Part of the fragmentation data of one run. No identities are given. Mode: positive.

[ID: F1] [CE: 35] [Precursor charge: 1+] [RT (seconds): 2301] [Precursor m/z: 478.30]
mass, Relative intensity
460.28, 100
337.35, 90
461.27, 19
338.39, 15
417.13, 5
263.37, 5

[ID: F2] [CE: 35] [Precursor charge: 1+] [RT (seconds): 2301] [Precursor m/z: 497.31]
mass, Relative intensity
335.28, 100
443.35, 31
479.34, 31
336.35, 22
261.33, 21
461.30, 20
369.47, 16
243.32, 13
351.32, 12
387.25, 10
173.21, 10
277.17, 10
341.23, 9
405.29, 8

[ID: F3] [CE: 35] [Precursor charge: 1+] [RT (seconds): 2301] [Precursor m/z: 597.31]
mass, Relative intensity
337.35, 100
579.32, 24
561.35, 11
335.42, 5
578.55, 5
338.36, 4

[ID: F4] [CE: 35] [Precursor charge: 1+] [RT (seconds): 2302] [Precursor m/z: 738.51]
mass, Relative intensity
597.44, 100
598.52, 33

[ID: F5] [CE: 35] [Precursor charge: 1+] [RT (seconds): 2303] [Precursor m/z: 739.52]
mass, Relative intensity
597.47, 100
598.50, 38
599.56, 7

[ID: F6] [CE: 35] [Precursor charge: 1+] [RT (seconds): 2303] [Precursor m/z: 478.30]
mass, Relative intensity
460.27, 100
337.37, 90
338.33, 15
461.34, 15
417.15, 4
263.28, 4
306.34, 3
245.30, 2

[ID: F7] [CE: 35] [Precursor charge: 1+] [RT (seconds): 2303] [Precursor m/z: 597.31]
mass, Relative intensity
337.28, 100
579.00, 24
561.25, 17
338.36, 5
335.22, 3
245.32, 3
317.10, 3

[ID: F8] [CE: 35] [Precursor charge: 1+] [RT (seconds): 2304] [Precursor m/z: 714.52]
mass, Relative intensity
573.47, 100
696.36, 85
574.49, 38
534.48, 14
601.55, 4

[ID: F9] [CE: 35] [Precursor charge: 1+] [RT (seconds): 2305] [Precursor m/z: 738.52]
mass, Relative intensity
597.49, 100
598.47, 34

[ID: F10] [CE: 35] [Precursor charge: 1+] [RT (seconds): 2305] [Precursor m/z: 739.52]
mass, Relative intensity
597.50, 100
598.51, 38
599.61, 6

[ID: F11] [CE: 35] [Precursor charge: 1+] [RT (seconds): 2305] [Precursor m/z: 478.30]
mass, Relative intensity
460.19, 100
337.34, 87
338.45, 15
461.23, 15
263.27, 6
417.19, 5
306.50, 3

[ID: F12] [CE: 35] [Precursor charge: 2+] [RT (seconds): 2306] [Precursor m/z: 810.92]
mass, Relative intensity
736.33, 100
680.10, 91
737.15, 82
1164.62, 26
666.09, 26
788.54, 21
1165.62, 16
680.99, 16
722.45, 15
787.83, 13
1221.72, 12
793.72, 12
1065.49, 11
727.75, 11

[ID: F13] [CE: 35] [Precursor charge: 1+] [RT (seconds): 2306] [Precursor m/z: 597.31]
mass, Relative intensity
337.37, 100
579.25, 19
561.21, 12
335.19, 6
263.19, 3
578.21, 2
562.17, 2
570.28, 2

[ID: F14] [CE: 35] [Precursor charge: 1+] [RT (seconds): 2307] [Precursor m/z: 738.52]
mass, Relative intensity
597.44, 100
598.50, 36

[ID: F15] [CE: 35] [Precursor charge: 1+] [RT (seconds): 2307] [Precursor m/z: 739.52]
mass, Relative intensity
597.46, 100
598.48, 40
599.55, 6

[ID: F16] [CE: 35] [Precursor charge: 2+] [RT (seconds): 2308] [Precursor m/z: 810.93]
mass, Relative intensity
736.62, 100
680.08, 65
737.61, 21
1164.56, 19
722.64, 16
681.06, 14
1165.62, 12
666.60, 12
1065.49, 11
665.86, 9
1221.62, 9
788.55, 9
1222.58, 7
793.12, 6

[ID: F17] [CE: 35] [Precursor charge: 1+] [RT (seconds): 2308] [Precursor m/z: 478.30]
mass, Relative intensity
460.20, 100
337.33, 74
461.29, 16
338.43, 16
263.25, 6
417.21, 4
245.28, 3
418.27, 2

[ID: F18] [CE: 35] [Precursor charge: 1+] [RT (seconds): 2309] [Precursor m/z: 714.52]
mass, Relative intensity
573.53, 100
696.40, 61
574.58, 35
534.47, 12
695.79, 8
601.69, 4
600.90, 3
697.53, 2

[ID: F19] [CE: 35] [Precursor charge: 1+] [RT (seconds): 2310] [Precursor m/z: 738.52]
mass, Relative intensity
597.46, 100
598.48, 36

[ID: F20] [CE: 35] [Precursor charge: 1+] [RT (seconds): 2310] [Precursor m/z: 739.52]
mass, Relative intensity
597.50, 100
598.50, 41
599.45, 7

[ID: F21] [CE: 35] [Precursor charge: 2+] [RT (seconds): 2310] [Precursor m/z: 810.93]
mass, Relative intensity
736.63, 100
680.06, 68
1164.63, 22
722.67, 19
666.08, 18
737.56, 16
787.84, 11
681.12, 11
1165.56, 10
1221.60, 9
788.55, 8
1065.46, 8
793.27, 6
994.45, 6

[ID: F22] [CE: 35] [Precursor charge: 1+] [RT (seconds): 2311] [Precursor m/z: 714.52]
mass, Relative intensity
573.44, 100
696.34, 68
574.47, 36
534.35, 9
601.52, 4
697.40, 2

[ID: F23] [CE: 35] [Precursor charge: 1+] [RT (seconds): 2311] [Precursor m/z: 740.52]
mass, Relative intensity
597.49, 100
598.48, 43
599.45, 11

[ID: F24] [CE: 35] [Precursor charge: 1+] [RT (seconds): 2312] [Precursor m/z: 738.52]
mass, Relative intensity
597.50, 100
598.53, 36

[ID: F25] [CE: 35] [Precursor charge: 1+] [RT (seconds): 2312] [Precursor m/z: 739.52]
mass, Relative intensity
597.50, 100
598.54, 36
599.58, 9

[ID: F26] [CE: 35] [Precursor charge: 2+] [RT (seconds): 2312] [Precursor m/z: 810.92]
mass, Relative intensity
736.58, 100
680.05, 61
737.58, 23
666.24, 19
1164.59, 17
788.16, 16
1165.57, 12
680.97, 11
722.45, 11
1221.60, 9
1065.58, 8
723.13, 8
793.65, 7
1066.62, 6

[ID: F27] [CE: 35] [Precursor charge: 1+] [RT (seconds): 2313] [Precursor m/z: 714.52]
mass, Relative intensity
573.46, 100
696.41, 53
574.45, 40
534.38, 11
695.78, 4
601.53, 3

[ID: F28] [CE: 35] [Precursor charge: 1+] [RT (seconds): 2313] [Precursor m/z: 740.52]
mass, Relative intensity
597.50, 100
598.47, 42
599.46, 11

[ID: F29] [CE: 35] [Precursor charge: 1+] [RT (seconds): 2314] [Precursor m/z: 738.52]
mass, Relative intensity
597.50, 100
598.45, 34

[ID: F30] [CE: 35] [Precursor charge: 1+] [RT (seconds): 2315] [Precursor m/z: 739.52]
mass, Relative intensity
597.53, 100
598.50, 41
599.47, 9

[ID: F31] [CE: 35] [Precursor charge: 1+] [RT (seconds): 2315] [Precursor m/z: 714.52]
mass, Relative intensity
573.46, 100
696.30, 63
574.48, 38
534.44, 10
601.56, 5
600.78, 3
694.53, 2

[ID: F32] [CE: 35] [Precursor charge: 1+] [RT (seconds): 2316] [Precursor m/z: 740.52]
mass, Relative intensity
597.49, 100
598.52, 39
599.51, 10

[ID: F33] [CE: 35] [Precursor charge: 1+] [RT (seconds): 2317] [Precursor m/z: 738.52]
mass, Relative intensity
597.45, 100
598.46, 33

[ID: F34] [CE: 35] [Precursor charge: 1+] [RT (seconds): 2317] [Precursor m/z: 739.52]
mass, Relative intensity
597.50, 100
598.48, 36
599.55, 6

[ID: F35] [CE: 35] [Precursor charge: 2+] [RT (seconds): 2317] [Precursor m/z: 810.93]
mass, Relative intensity
736.64, 100
680.12, 59
788.07, 21
1164.56, 20
737.54, 16
681.05, 15
722.71, 15
666.15, 15
1165.59, 12
1065.52, 10
1166.69, 6
1221.85, 6
1066.60, 6
1222.74, 6

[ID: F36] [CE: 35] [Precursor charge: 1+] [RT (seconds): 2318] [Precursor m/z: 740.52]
mass, Relative intensity
597.52, 100
598.49, 48
599.46, 12

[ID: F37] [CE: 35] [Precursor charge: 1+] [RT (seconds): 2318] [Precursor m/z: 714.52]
mass, Relative intensity
573.46, 100
696.30, 53
574.54, 42
534.35, 7
601.58, 3

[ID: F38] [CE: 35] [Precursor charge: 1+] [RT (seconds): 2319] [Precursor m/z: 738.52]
mass, Relative intensity
597.51, 100
598.50, 33

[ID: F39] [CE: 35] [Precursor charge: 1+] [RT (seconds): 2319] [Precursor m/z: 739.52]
mass, Relative intensity
597.45, 100
598.46, 42
599.56, 7

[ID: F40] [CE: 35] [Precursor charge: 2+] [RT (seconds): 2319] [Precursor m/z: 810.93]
mass, Relative intensity
736.57, 100
680.07, 64
737.49, 25
1164.50, 20
788.20, 18
666.07, 16
722.64, 15
681.04, 13
1221.67, 11
1165.52, 10
1065.52, 9
793.70, 7
1222.64, 6
1066.60, 4

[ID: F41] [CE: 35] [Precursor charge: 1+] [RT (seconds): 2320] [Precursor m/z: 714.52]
mass, Relative intensity
573.46, 100
696.43, 49
574.50, 33
534.46, 8
695.74, 5
601.54, 4

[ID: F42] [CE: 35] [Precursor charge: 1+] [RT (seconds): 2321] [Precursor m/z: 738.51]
mass, Relative intensity
597.49, 100
598.60, 31

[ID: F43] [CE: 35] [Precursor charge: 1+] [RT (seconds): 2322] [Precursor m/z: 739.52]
mass, Relative intensity
597.51, 100
598.49, 38
599.51, 6

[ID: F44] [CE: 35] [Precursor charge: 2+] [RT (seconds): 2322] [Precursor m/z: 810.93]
mass, Relative intensity
736.64, 100
679.86, 38
680.60, 33
1164.55, 20
737.59, 15
788.22, 15
722.65, 14
1165.59, 14
665.86, 11
793.25, 9
1221.65, 9
1065.55, 7
666.56, 7
1222.65, 6

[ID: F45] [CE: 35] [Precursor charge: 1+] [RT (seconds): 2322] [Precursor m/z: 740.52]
mass, Relative intensity
597.53, 100
598.46, 42
599.45, 10

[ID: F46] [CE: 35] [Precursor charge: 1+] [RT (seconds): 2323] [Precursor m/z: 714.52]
mass, Relative intensity
573.46, 100
696.36, 58
574.46, 38
534.46, 7
601.52, 4

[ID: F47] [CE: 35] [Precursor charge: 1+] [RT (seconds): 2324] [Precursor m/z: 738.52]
mass, Relative intensity
597.48, 100
598.50, 31

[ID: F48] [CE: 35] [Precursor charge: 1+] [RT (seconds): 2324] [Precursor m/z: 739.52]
mass, Relative intensity
597.53, 100
598.50, 40
599.54, 6

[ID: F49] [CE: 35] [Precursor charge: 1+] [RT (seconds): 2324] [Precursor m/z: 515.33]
mass, Relative intensity
497.31, 100
353.27, 89
461.44, 29
419.36, 20
261.13, 20
371.15, 18
479.25, 11
443.34, 10
437.33, 9
243.13, 9
395.26, 7
423.34, 7
389.48, 5
424.24, 5

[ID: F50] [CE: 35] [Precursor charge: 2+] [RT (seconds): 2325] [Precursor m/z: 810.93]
mass, Relative intensity
737.16, 100
680.08, 95
736.38, 93
722.69, 38
1164.55, 38
788.08, 34
666.06, 26
1165.53, 21
681.13, 19
1065.56, 17
727.82, 17
1221.57, 13
1166.62, 10
1222.57, 10

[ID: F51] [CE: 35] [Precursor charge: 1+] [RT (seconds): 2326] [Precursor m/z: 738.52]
mass, Relative intensity
597.47, 100
598.50, 28

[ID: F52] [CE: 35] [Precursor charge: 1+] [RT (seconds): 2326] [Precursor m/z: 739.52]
mass, Relative intensity
597.51, 100
598.50, 35
599.50, 7

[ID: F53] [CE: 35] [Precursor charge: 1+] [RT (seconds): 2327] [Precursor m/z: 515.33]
mass, Relative intensity
497.27, 100
353.30, 74
261.29, 21
461.26, 20
479.33, 17
437.24, 14
419.28, 12
371.26, 9
405.31, 9
335.32, 8
243.24, 8
443.49, 7
387.31, 6
395.39, 5

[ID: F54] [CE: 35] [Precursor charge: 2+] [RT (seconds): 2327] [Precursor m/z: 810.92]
mass, Relative intensity
736.39, 100
737.08, 100
680.09, 99
1164.61, 41
681.03, 24
666.63, 23
1165.69, 20
1221.65, 20
1065.57, 17
788.67, 16
665.89, 16
787.92, 14
1222.60, 13
723.12, 12

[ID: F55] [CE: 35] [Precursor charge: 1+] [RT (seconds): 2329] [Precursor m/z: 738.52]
mass, Relative intensity
597.52, 100
598.48, 26

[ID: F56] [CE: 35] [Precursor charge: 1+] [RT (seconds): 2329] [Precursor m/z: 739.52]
mass, Relative intensity
597.50, 100
598.51, 40
599.51, 8

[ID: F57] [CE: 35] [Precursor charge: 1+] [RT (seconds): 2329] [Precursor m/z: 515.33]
mass, Relative intensity
497.26, 100
353.25, 95
479.35, 31
461.42, 27
371.15, 17
261.37, 15
437.43, 12
335.32, 11
496.17, 9
419.32, 9
405.35, 7
351.36, 6
262.51, 5
443.56, 5

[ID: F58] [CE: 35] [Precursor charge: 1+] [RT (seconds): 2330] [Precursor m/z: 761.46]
mass, Relative intensity
571.53, 100
581.56, 79
599.31, 72
423.44, 68
617.21, 51
585.06, 50
725.25, 45
618.30, 44
405.28, 43
743.06, 41
567.10, 27
673.70, 25
620.63, 22
664.65, 21

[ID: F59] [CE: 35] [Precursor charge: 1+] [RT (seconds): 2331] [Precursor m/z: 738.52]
mass, Relative intensity
597.53, 100
598.57, 41

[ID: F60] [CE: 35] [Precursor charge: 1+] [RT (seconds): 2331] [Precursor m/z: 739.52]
mass, Relative intensity
597.46, 100
598.45, 40
599.56, 7

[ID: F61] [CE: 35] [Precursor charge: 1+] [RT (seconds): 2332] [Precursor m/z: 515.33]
mass, Relative intensity
353.42, 100
497.41, 100
479.07, 17
461.24, 15
371.33, 14
335.38, 12
261.40, 11
443.60, 11
419.25, 9
437.27, 7
498.46, 6
423.54, 6
496.01, 6
243.30, 6

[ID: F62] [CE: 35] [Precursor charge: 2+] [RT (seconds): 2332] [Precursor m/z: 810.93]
mass, Relative intensity
736.63, 100
680.14, 61
666.09, 19
737.44, 18
1164.63, 17
722.63, 16
1165.69, 13
788.51, 11
787.89, 10
1221.60, 9
793.61, 7
994.46, 7
1065.59, 7
680.87, 6

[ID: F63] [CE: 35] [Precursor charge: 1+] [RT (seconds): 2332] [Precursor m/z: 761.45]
mass, Relative intensity
571.52, 100
599.33, 91
725.22, 83
581.53, 71
664.81, 54
743.14, 48
423.51, 46
616.55, 41
572.40, 39
717.29, 28
588.19, 25
567.27, 25
585.00, 23
549.42, 21

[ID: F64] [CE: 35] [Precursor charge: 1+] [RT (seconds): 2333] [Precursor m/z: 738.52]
mass, Relative intensity
597.51, 100
598.52, 37

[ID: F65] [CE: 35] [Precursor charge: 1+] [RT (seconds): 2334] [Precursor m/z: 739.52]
mass, Relative intensity
597.42, 100
598.46, 38
599.54, 8

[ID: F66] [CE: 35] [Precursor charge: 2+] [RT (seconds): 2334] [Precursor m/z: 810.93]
mass, Relative intensity
736.61, 100
680.05, 65
666.08, 23
737.55, 23
1164.50, 22
722.68, 21
788.00, 18
1165.56, 12
793.28, 11
1221.58, 10
1065.59, 9
727.80, 9
1222.62, 8
680.94, 7

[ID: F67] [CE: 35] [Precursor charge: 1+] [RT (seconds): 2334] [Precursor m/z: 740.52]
mass, Relative intensity
597.50, 100
598.54, 43
599.50, 9

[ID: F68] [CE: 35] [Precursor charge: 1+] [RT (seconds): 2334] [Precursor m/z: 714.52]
mass, Relative intensity
573.47, 100
696.41, 36
574.54, 33
534.46, 7
601.57, 4
600.65, 2

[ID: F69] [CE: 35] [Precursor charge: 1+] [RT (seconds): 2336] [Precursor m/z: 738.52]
mass, Relative intensity
597.47, 100
598.51, 28

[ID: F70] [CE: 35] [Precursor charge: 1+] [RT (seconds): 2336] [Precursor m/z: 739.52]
mass, Relative intensity
597.53, 100
598.47, 37
599.43, 6

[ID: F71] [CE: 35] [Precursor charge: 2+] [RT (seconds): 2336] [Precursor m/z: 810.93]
mass, Relative intensity
736.33, 100
737.09, 82
679.84, 56
680.55, 49
1164.54, 27
722.76, 24
788.17, 22
665.84, 19
666.54, 17
1165.62, 17
1221.58, 15
1222.63, 11
1065.51, 11
727.92, 11

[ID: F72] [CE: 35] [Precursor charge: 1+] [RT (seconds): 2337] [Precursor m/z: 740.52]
mass, Relative intensity
597.47, 100
598.50, 41
599.52, 11

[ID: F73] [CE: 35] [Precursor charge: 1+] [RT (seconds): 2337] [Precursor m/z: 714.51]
mass, Relative intensity
573.44, 100
574.45, 29
696.57, 27
695.87, 11
534.42, 6
601.54, 4
600.81, 2
694.54, 2

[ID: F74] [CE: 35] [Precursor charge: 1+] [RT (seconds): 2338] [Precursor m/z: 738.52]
mass, Relative intensity
597.43, 100
598.49, 33

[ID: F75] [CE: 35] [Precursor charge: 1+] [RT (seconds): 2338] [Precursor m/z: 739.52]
mass, Relative intensity
597.48, 100
598.50, 42
599.47, 6

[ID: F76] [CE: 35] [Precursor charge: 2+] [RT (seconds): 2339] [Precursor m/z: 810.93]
mass, Relative intensity
736.59, 100
680.14, 64
737.56, 24
1164.56, 23
722.68, 19
666.11, 17
1165.56, 12
1221.63, 10
788.73, 10
681.10, 10
1065.57, 10
787.95, 10
727.80, 8
1066.56, 6

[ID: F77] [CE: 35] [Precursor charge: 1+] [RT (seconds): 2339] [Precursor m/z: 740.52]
mass, Relative intensity
597.47, 100
598.51, 44
599.53, 10

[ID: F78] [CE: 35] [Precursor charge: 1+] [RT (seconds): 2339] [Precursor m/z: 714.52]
mass, Relative intensity
573.48, 100
574.55, 42
696.35, 41
534.43, 7
601.49, 6
697.15, 2
694.64, 2

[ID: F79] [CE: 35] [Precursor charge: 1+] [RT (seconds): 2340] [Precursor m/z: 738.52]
mass, Relative intensity
597.46, 100
598.48, 32

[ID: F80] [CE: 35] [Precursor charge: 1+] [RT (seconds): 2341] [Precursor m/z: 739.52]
mass, Relative intensity
597.48, 100
598.48, 39
599.55, 7

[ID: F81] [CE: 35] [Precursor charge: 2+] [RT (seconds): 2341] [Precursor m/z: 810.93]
mass, Relative intensity
736.64, 100
680.13, 63
1164.56, 19
737.49, 18
666.10, 18
722.64, 17
788.18, 13
1165.55, 11
681.12, 11
1221.65, 8
793.12, 8
1065.48, 7
727.63, 7
1222.69, 6

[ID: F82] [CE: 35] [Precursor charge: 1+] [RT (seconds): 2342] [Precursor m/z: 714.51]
mass, Relative intensity
573.51, 100
574.49, 39
696.36, 34
534.34, 4
601.50, 3
600.57, 2

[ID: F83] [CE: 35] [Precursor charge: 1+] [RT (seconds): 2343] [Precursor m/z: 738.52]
mass, Relative intensity
597.46, 100
598.44, 36

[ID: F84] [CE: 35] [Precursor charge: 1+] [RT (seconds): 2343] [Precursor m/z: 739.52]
mass, Relative intensity
597.48, 100
598.49, 42
599.54, 7

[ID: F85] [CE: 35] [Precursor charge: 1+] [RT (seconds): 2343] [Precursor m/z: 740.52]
mass, Relative intensity
597.49, 100
598.52, 42
599.52, 10

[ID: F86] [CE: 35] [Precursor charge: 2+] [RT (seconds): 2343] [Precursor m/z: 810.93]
mass, Relative intensity
736.64, 100
680.07, 55
666.10, 19
1164.58, 19
737.61, 18
788.12, 17
722.55, 14
1165.60, 14
681.03, 13
1221.64, 10
1065.53, 7
1222.67, 7
727.67, 6
994.46, 5

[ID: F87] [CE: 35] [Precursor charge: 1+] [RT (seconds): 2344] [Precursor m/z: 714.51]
mass, Relative intensity
573.51, 100
574.57, 36
696.54, 21
695.91, 10
534.44, 6
601.62, 6
602.53, 2
600.89, 2

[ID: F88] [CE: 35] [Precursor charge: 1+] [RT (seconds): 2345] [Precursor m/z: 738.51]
mass, Relative intensity
597.48, 100
598.46, 30

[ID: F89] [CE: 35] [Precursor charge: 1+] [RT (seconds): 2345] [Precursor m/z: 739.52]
mass, Relative intensity
597.51, 100
598.48, 42
599.45, 8

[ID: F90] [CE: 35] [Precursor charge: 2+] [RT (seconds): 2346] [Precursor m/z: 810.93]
mass, Relative intensity
736.65, 100
680.56, 37
679.87, 32
1164.58, 18
737.61, 17
666.17, 17
722.78, 16
788.18, 16
793.19, 12
1165.53, 11
1065.46, 9
1221.63, 8
1222.58, 6
994.51, 5

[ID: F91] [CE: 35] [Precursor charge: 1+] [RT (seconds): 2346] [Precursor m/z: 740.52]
mass, Relative intensity
597.47, 100
598.48, 46
599.59, 12

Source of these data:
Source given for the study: Glycine max
MS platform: LTQ-FT (Thermo Fisher Scientific)
Run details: cultivar: Kamogawashichiri; tissue: green seed; organism: Glycine max
Study: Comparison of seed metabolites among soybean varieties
